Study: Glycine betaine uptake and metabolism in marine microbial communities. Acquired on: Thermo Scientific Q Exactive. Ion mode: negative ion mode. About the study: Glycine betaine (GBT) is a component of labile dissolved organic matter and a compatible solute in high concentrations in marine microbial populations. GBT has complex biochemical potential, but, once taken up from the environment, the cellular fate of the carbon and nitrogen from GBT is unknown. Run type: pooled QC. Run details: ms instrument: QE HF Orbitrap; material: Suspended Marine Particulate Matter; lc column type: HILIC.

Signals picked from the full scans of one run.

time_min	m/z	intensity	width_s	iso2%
18.85	61.0005	1.4e6	22	-
18.87	60.9836	1.0e6	8	-
18.88	107.0352	1.9e6	25	-
18.93	90.9702	2.4e6	13	-
18.98	60.8697	7.0e5	16	-
18.99	74.9926	2.5e6	38	-
19.02	60.9826	9.7e5	6	-
19.05	90.9702	2.2e6	12	-
19.23	61.0009	1.2e6	10	-
19.26	60.9832	1.4e6	7	-
19.34	60.8696	8.6e5	10	-
19.35	74.9926	2.5e6	23	-
19.35	90.9702	2.4e6	12	-
19.46	136.0507	6.6e5	9	-
19.48	61.1144	8.9e5	21	-
19.49	60.9831	1.3e6	7	-
19.52	106.0399	5.7e6	16	-
19.52	107.0352	2.2e6	8	-
19.52	145.0511	1.1e6	8	-
19.52	163.0617	6.7e5	6	-
19.52	120.0556	6.4e5	11	-
19.52	105.0447	6.0e5	9	-
19.52	131.0353	5.6e5	20	-
19.59	60.9831	1.4e6	6	-
19.62	65.0133	9.9e5	4	-
19.62	68.0130	8.8e5	4	-
19.62	92.0242	7.0e5	4	-
19.63	60.8697	6.1e5	5	-
19.68	60.9829	1.3e6	6	-
19.70	61.0000	1.4e6	25	-
19.71	90.9702	2.3e6	8	-
19.84	90.9702	2.6e6	5	-
19.84	60.9830	1.4e6	14	-
19.88	61.0006	1.4e6	26	-
19.93	122.0349	9.6e5	8	-
19.93	66.0085	7.7e5	8	-
19.93	131.0353	6.3e5	12	-
19.98	60.8697	6.1e5	8	-
19.99	74.9926	2.6e6	50	-
20.01	60.9830	1.3e6	9	-
20.01	61.0016	5.9e5	6	-
20.05	60.8696	7.7e5	7	-
20.07	90.9702	2.8e6	16	-
20.12	132.0557	1.9e6	10	-
20.12	145.0511	1.3e6	8	-
20.12	163.0618	9.6e5	4	-
20.12	120.0557	8.3e5	7	-
20.12	131.0354	7.8e5	7	-
20.12	121.0509	7.7e5	15	-
20.12	118.0400	7.3e5	15	-
20.12	175.0619	6.9e5	5	-
20.12	157.0512	6.2e5	7	-
20.12	171.0670	5.9e5	7	-
20.12	159.0669	5.9e5	9	-
20.15	61.0005	1.4e6	47	-
20.23	90.9702	2.8e6	10	-
20.26	60.9879	7.9e6	176	-
20.27	60.9830	1.5e6	16	-
20.27	132.9834	6.1e5	53	-
20.35	61.1144	7.6e5	6	-
20.35	60.8697	7.5e5	4	-
20.38	90.9702	2.6e6	12	-
20.40	60.9832	1.3e6	9	-
20.52	60.9830	1.3e6	17	-
20.52	134.0351	6.7e5	14	-
20.54	109.0396	2.8e6	18	-
20.54	65.0133	1.3e6	4	-
20.54	68.0130	1.3e6	4	-
20.54	145.0511	1.2e6	10	-
20.54	136.0507	9.9e5	5	-
20.54	148.0508	9.8e5	4	-
20.54	92.0243	9.0e5	5	-
20.54	122.0349	8.3e5	4	-
20.54	66.0086	7.0e5	12	-
20.54	95.0239	7.0e5	4	-
20.54	131.0354	6.8e5	9	-
20.54	61.0015	6.8e5	10	-
20.55	90.9702	2.6e6	16	-
20.55	74.9926	2.4e6	63	-
20.55	60.8696	7.2e5	11	-
20.74	60.9833	1.3e6	5	-
20.79	60.9829	1.5e6	8	-
20.87	90.9702	2.5e6	9	-
20.92	60.8695	5.7e5	10	-
20.96	61.0005	1.5e6	28	-
21.02	90.9702	2.5e6	8	-
21.02	109.0396	1.9e6	7	-
21.02	60.0079	1.9e6	172	-
21.04	60.8697	7.9e5	6	-
21.09	60.9831	1.4e6	29	-
21.13	100.9845	1.3e6	15	-
21.13	80.9640	1.0e6	31	-
21.15	90.9702	2.3e6	8	-
21.15	109.0396	2.2e6	11	-
21.23	60.9958	7.3e6	250	-
21.26	60.8696	8.0e5	5	-
21.31	61.0007	1.5e6	29	-
21.32	100.9845	1.7e6	20	-
21.34	60.9879	7.2e6	50	-
21.37	90.9702	2.6e6	20	-
21.37	60.8697	8.6e5	10	-
21.37	61.1144	8.5e5	15	-
21.37	80.0106	5.8e5	28	-
21.43	156.0117	8.5e6	724	-
21.43	140.9646	5.6e5	42	-
21.46	60.9830	1.4e6	11	-
21.48	61.0017	6.0e5	6	-
21.51	100.9849	1.4e6	7	-
21.52	106.0400	8.1e6	5	-
21.52	110.0349	1.7e6	3	-
21.52	97.0396	1.6e6	3	-
21.52	187.0620	7.9e5	4	-
